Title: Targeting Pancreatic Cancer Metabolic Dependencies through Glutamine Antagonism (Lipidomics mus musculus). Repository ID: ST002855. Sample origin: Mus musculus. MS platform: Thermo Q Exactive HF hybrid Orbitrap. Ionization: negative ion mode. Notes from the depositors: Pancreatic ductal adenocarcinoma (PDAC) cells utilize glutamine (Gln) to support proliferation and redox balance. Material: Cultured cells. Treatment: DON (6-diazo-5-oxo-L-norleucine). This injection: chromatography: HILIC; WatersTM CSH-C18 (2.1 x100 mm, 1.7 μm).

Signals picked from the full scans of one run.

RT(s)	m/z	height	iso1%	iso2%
1123	437.1904	9.6e3	-	-
1123	363.1620	9.3e3	-	-
1123	1029.8388	8.0e3	-	-
1123	426.2007	7.2e3	-	-
1123	1057.8757	6.9e3	-	-
1123	822.6424	6.2e3	-	-
1123	414.2256	5.8e3	-	-
1123	495.1590	5.2e3	-	-
1123	388.1618	5.1e3	-	-
1124	1003.8119	3.6e4	-	-
1124	410.1618	2.9e4	23	-
1124	391.4278	1.6e4	-	-
1124	421.2033	1.3e4	-	-
1124	1092.8561	1.2e4	-	-
1124	561.4867	1.0e4	-	-
1124	397.1585	8.1e3	-	-
1124	398.1691	7.2e3	-	-
1124	719.6933	6.8e3	-	-
1124	932.7941	6.7e3	-	-
1124	1006.7682	6.6e3	-	-
1124	1247.9911	6.4e3	-	-
1124	367.2739	6.2e3	-	-
1126	906.7781	2.1e4	-	-
1126	444.1617	8.2e3	-	-
1126	511.1494	7.5e3	-	-
1127	368.2474	2.1e4	-	-
1127	370.2444	1.1e4	-	-
1127	533.4553	1.1e4	-	-
1127	406.2266	9.6e3	-	-
1127	431.1929	6.3e3	-	-
1127	438.2892	6.1e3	-	-
1127	707.6928	6.1e3	-	-
1127	522.2973	5.9e3	-	-
1127	378.8004	5.7e3	-	-
1128	465.3331	2.2e4	-	-
1128	451.2852	1.4e4	-	-
1128	395.2429	1.1e4	-	-
1128	539.3379	9.5e3	-	-
1128	1110.8624	8.5e3	-	-
1128	414.1473	7.3e3	-	-
